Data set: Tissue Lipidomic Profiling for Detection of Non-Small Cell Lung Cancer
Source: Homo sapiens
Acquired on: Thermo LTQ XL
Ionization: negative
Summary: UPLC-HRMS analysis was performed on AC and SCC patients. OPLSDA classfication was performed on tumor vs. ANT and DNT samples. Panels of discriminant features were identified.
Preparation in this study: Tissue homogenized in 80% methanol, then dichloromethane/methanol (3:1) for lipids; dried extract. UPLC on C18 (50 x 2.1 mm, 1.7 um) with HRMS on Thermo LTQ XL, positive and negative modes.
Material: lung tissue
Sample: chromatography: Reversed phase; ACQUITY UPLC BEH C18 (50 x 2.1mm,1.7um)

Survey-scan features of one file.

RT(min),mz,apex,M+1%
10.96,213.988,4.2e4,-
10.96,150.990,3.9e4,-
10.96,151.039,3.6e4,-
10.98,826.640,2.5e5,61
10.98,204.004,6.3e4,-
10.98,255.232,4.6e4,-
10.98,1197.792,4.1e4,-
10.98,224.802,3.0e4,-
10.98,146.937,3.0e4,-
11.00,829.594,8.7e4,-
11.00,139.013,3.6e4,-
11.00,127.038,3.2e4,-
11.02,805.641,4.1e5,50
11.02,770.454,1.3e5,-
11.02,168.004,3.1e4,-
11.02,153.029,2.6e4,-
11.04,871.652,4.8e4,-
11.04,917.611,4.0e4,-
11.04,532.924,3.9e4,-
11.04,209.009,3.3e4,-
11.05,160.998,1.5e5,-
11.05,666.059,6.2e4,-
11.07,163.014,4.3e4,-
11.07,846.599,4.3e4,-
11.07,173.008,3.9e4,-
11.07,143.034,3.0e4,-
11.07,767.606,2.6e4,-
11.09,133.998,4.7e5,-
11.09,911.653,3.8e4,-
11.09,763.532,3.3e4,-
11.09,895.628,3.2e4,-
11.09,283.191,2.8e4,-
11.11,845.665,2.8e5,-
11.11,130.049,4.5e4,-
11.11,230.031,3.7e4,-
11.11,248.973,3.1e4,-
11.11,148.050,2.8e4,-
11.13,306.083,2.8e4,-
11.15,845.598,1.5e5,-
11.15,664.588,1.1e5,-
11.15,860.685,3.0e4,-
11.15,232.931,2.8e4,-
11.17,133.998,4.7e5,-
11.17,182.018,5.4e4,-
11.17,683.602,4.2e4,-
11.17,767.577,3.8e4,-
11.17,204.988,3.7e4,-
11.17,144.055,3.2e4,-
11.19,714.602,1.0e5,-
11.19,821.614,4.5e4,-
11.19,704.575,4.0e4,-
11.19,797.534,3.8e4,-
11.19,574.478,3.5e4,-
11.19,193.086,3.0e4,-
11.21,624.556,5.3e5,-
11.21,614.528,1.7e5,50
11.21,846.668,6.3e4,-
11.21,665.591,5.2e4,-
11.21,866.629,4.6e4,-
11.21,672.570,4.0e4,-
11.21,460.329,3.2e4,-
11.23,867.594,1.6e5,-
11.23,859.681,1.4e5,-
11.23,828.576,7.7e4,-
11.23,682.598,6.8e4,-
11.23,157.086,4.8e4,-
11.23,788.620,3.4e4,-
11.23,133.039,3.1e4,-
11.23,170.009,2.9e4,-
11.23,845.633,2.7e4,-
11.25,803.578,2.9e5,-
11.25,642.549,9.0e4,-
11.25,715.606,6.4e4,-
11.25,878.694,4.7e4,-
11.25,717.560,4.4e4,-
11.25,184.025,2.7e4,-
11.27,625.560,2.5e5,20
11.27,959.523,6.8e4,74
11.27,693.548,5.9e4,-
11.27,221.031,3.0e4,-
11.27,731.595,2.8e4,-
11.29,740.559,8.4e4,-
11.29,130.039,5.7e4,-
11.29,179.055,3.9e4,-
11.29,847.566,3.6e4,-
11.29,109.998,3.2e4,-
11.29,710.622,3.0e4,-
11.29,140.034,2.8e4,-
11.31,641.546,1.9e5,-
11.31,785.963,6.2e4,82
11.31,192.022,4.8e4,-
11.31,630.549,4.5e4,-
11.31,283.191,4.1e4,-
11.33,725.604,8.0e4,58
11.33,820.610,7.5e4,-
11.33,678.593,7.2e4,-
11.33,173.117,4.2e4,-
11.33,158.977,3.2e4,-
11.35,694.580,9.5e4,-
11.35,699.588,7.2e4,-
11.35,145.014,3.2e4,-
11.35,673.572,3.0e4,-
11.35,159.101,2.9e4,-
11.37,918.622,3.4e4,-
11.37,891.680,2.8e4,-
11.39,676.588,5.2e5,53
11.39,869.680,1.4e5,-
11.39,846.623,1.2e5,61
11.39,227.020,6.4e4,-
11.39,822.646,5.8e4,-
11.39,656.583,5.7e4,-
11.40,692.544,1.2e5,-
11.40,846.562,6.4e4,-
11.40,718.563,3.0e4,-
11.40,169.050,2.6e4,-
11.42,708.614,1.8e5,49
11.42,381.279,3.2e4,-
11.42,122.034,2.9e4,-
11.42,189.007,2.8e4,-
11.44,650.572,1.5e5,50
11.44,693.578,1.5e5,-
11.44,666.559,1.5e5,-
11.44,849.669,1.3e5,50
11.44,667.562,1.0e5,-
11.44,910.654,7.1e4,-
11.44,650.497,6.2e4,52
11.44,149.023,5.0e4,-
11.44,700.585,4.8e4,-
11.44,823.649,3.8e4,-
11.44,573.484,3.4e4,-
11.44,725.529,3.4e4,-
11.46,698.585,9.6e4,-
11.46,668.557,6.4e4,-
11.46,338.197,4.6e4,-
11.46,640.543,4.5e4,-
11.46,177.018,3.9e4,-
11.46,163.039,3.3e4,-
11.46,638.569,3.2e4,-
11.46,1034.735,3.2e4,-
11.46,871.683,2.7e4,-
11.48,231.931,4.4e5,-
11.48,187.941,2.5e5,-
11.48,249.977,1.8e5,-
11.48,235.925,1.2e5,-
11.48,776.600,9.8e4,-
11.48,311.201,4.0e4,-
11.50,146.937,5.7e4,-
11.50,793.556,3.1e4,-
11.50,101.023,2.9e4,-
11.52,133.998,5.1e5,-
11.52,148.998,4.2e5,-
11.52,132.019,7.6e4,-
11.52,170.009,3.7e4,-
11.52,730.565,3.1e4,-
11.52,764.586,2.7e4,-
11.54,894.659,1.7e5,54
11.54,777.604,5.6e4,-
11.54,164.034,3.0e4,-
11.56,870.682,7.9e4,-
11.56,732.553,4.5e4,-
11.56,762.944,3.2e4,86
11.56,667.061,2.6e4,-
11.58,767.577,3.9e4,-
11.58,117.018,3.8e4,-
11.60,134.863,1.2e5,-
11.60,123.900,8.1e4,-
11.60,144.019,5.9e4,-
11.62,163.907,2.9e4,-
11.62,798.592,2.8e4,-
11.64,873.669,2.3e5,-
11.64,155.008,6.9e4,-
11.64,159.030,6.9e4,-
11.64,219.015,3.1e4,-
11.66,135.018,5.3e4,-
11.66,139.997,3.3e4,-
11.66,158.977,2.9e4,-
11.68,188.009,1.0e5,-
11.68,924.644,5.1e4,-
11.68,204.999,4.2e4,-
11.68,197.009,3.1e4,-
11.68,171.030,3.0e4,-
11.68,122.031,2.9e4,-
11.68,602.509,2.8e4,-
11.70,874.673,1.2e5,-
11.70,860.598,3.4e4,-
11.70,155.070,2.7e4,-
11.72,136.998,2.4e5,-
11.72,868.644,2.0e5,-
11.72,164.993,1.5e5,-
11.72,160.014,7.9e4,-
11.72,136.862,6.9e4,-
11.72,876.625,6.6e4,60
11.72,215.020,5.6e4,-
11.72,223.010,4.5e4,-
11.74,819.630,2.4e5,25
11.74,142.040,3.9e4,-
11.74,151.039,3.4e4,-
11.74,146.044,3.4e4,-
11.74,737.531,3.2e4,-
11.74,155.035,3.1e4,-
11.74,221.030,2.6e4,-
11.76,135.969,6.1e4,-
11.76,224.802,5.7e4,-
11.76,133.039,4.2e4,-
11.76,285.206,3.2e4,-
11.78,133.998,4.8e5,-
11.78,173.008,3.5e4,-
11.78,172.097,3.2e4,-
11.78,149.975,2.8e4,-
11.80,132.866,2.1e5,-
11.80,468.135,5.8e4,-
11.80,191.106,5.7e4,-
11.80,206.020,4.5e4,-
11.80,671.465,3.2e4,-
11.80,689.534,2.7e4,-
11.80,213.112,2.7e4,-
11.82,818.627,4.1e5,-
11.82,782.597,2.0e5,26
11.82,139.005,1.4e5,-
11.82,148.014,8.3e4,-
11.82,922.681,3.9e4,-
11.82,168.004,3.7e4,-
11.82,796.628,3.6e4,-
11.82,925.649,3.5e4,-
11.82,207.975,3.2e4,-
11.82,1187.740,3.0e4,-
11.82,678.558,2.8e4,-
11.82,723.588,2.7e4,-
11.82,192.004,2.6e4,-
11.84,126.903,1.0e5,-
11.84,176.009,9.5e4,-
11.84,134.893,7.3e4,-
11.84,152.009,5.5e4,-
11.84,180.004,4.2e4,-
11.84,125.899,3.4e4,-
11.84,802.637,3.2e4,-
11.84,123.018,2.7e4,-
11.86,152.993,1.8e5,-
11.86,151.013,8.7e4,-
11.86,179.045,4.5e4,-
11.86,226.800,3.7e4,-
11.86,148.050,3.0e4,-
11.88,920.675,1.9e5,68
11.88,237.026,5.6e4,-
11.90,194.019,4.2e4,-
11.90,653.546,3.5e4,-
11.90,109.003,3.5e4,-
11.90,167.008,3.1e4,-
11.92,136.014,1.5e5,-
11.92,207.999,1.1e5,-
11.92,306.083,3.1e4,-
11.92,127.038,2.9e4,-
11.92,823.605,2.7e4,-
11.94,133.998,5.0e5,-
11.94,743.613,7.2e4,48
11.94,308.098,5.4e4,-
11.94,121.039,5.1e4,-
11.94,311.222,3.8e4,-
11.94,288.072,3.3e4,-
11.94,381.279,2.8e4,-
11.96,1032.720,2.7e4,-
11.98,775.596,4.6e4,-
11.98,532.924,3.7e4,-
11.98,163.025,3.7e4,-
11.98,718.597,3.1e4,-
11.98,922.506,3.0e4,115
11.98,692.544,2.7e4,-
12.00,805.594,5.1e5,-
12.00,146.034,6.1e4,-
12.00,195.050,4.8e4,-
12.00,596.561,4.6e4,-
12.00,158.035,4.2e4,-
12.00,767.577,3.4e4,-
12.00,171.030,3.3e4,-
12.00,219.015,3.2e4,-
12.00,144.055,2.7e4,-
12.02,203.020,1.2e5,-
12.02,481.331,4.5e4,-
12.02,231.015,3.5e4,-
12.02,283.191,2.7e4,-
12.02,840.612,2.7e4,-
12.04,133.998,5.2e5,-
12.04,840.655,1.6e5,-
12.04,726.626,9.7e4,-
12.04,716.595,7.2e4,-
12.04,204.956,5.8e4,-
12.04,299.918,4.7e4,-
12.04,830.631,4.7e4,68
12.04,154.013,3.5e4,-
12.04,230.031,3.4e4,-
12.04,192.004,2.9e4,-
12.04,140.034,2.6e4,-
12.06,794.615,1.4e5,40
12.06,157.014,3.9e4,-
12.06,325.217,3.4e4,-
12.06,228.160,3.2e4,-
12.06,207.004,2.9e4,-
12.08,186.030,3.3e4,-
12.08,160.050,3.1e4,-
12.10,238.891,6.6e4,-
12.10,717.599,5.9e4,-
12.10,107.023,5.3e4,-
12.10,234.015,4.8e4,-
12.10,118.039,3.0e4,-
12.12,622.577,1.5e5,-
12.12,870.657,1.4e5,57
12.12,841.659,9.2e4,32
12.12,311.201,3.7e4,-
12.12,847.565,2.8e4,-
12.14,637.559,3.0e4,-
12.14,232.931,2.8e4,-
12.14,117.054,2.8e4,-
12.16,1178.777,5.1e5,61
12.16,225.012,3.9e4,-
12.16,189.007,3.8e4,-
12.17,728.628,5.3e4,-
12.19,367.263,1.3e5,-
12.19,122.023,8.9e4,-
12.19,890.674,3.9e4,-
12.19,127.972,2.9e4,-
12.19,460.330,2.7e4,-
12.22,862.653,1.1e5,-
12.22,814.640,1.1e5,59
12.22,623.580,5.7e4,-
12.22,187.025,4.7e4,-
12.22,764.582,3.3e4,-
12.22,256.954,3.0e4,-
12.22,1168.750,2.6e4,-
12.23,796.546,1.3e5,-
12.23,845.645,6.5e4,-
12.23,423.326,6.0e4,-
12.23,122.006,2.9e4,-
12.23,183.065,2.7e4,-
12.23,143.034,2.7e4,-
12.25,133.998,5.2e5,-
12.25,872.683,2.2e5,-
12.25,889.668,8.3e4,-
12.25,1181.786,4.8e4,-
12.25,109.039,3.8e4,-
12.25,155.035,3.4e4,-
12.25,193.086,3.0e4,-
12.25,229.144,2.7e4,-
12.27,505.331,5.7e4,-
12.27,368.267,4.3e4,-
12.27,103.038,2.8e4,-
12.29,1185.734,1.1e5,69
12.29,863.655,7.4e4,66
12.29,797.549,5.7e4,-
12.29,626.571,3.0e4,-
12.31,844.642,1.1e5,-
12.31,248.972,3.6e4,-
12.31,760.575,3.1e4,-
12.33,789.967,7.1e4,95
12.33,836.636,2.8e4,-
12.35,940.669,6.3e4,-
12.35,175.025,4.1e4,-
12.35,700.608,3.3e4,-
12.35,248.960,2.9e4,-
12.35,222.897,2.8e4,-
12.37,768.594,5.4e4,-
12.37,706.598,4.5e4,-
12.37,299.258,4.1e4,-
12.37,283.191,2.7e4,-
12.39,1152.761,2.2e5,-
12.39,882.627,7.0e4,51
12.39,185.117,2.9e4,-
12.41,758.567,1.7e5,49
12.41,822.600,1.3e5,65
12.41,896.673,1.0e5,59
12.41,674.609,5.4e4,55
12.41,757.581,4.8e4,-
12.41,941.673,4.3e4,-
12.41,295.227,4.3e4,-
12.41,169.050,3.5e4,-
12.41,651.500,3.2e4,-
12.43,846.667,9.1e4,-
12.43,119.023,7.2e4,-
12.43,909.645,6.7e4,-
12.43,116.927,3.5e4,-
12.43,207.975,2.9e4,-
12.45,914.654,3.6e4,-
12.45,103.038,2.8e4,-
12.45,139.997,2.7e4,-
12.47,797.589,9.9e4,-
12.47,150.001,3.9e4,-
12.47,381.279,3.2e4,-
12.47,147.018,2.8e4,-
12.49,1153.765,1.6e5,42
12.49,699.496,3.9e4,-
12.49,679.531,3.8e4,-
12.49,112.998,3.7e4,-
12.49,1187.740,3.6e4,-
12.51,894.620,1.1e5,52
12.51,778.964,6.7e4,-
12.51,189.007,4.5e4,-
12.51,171.030,3.1e4,-
12.53,133.998,5.0e5,-
12.53,800.582,8.0e4,-
12.53,803.577,5.2e4,-
12.53,893.698,3.3e4,-
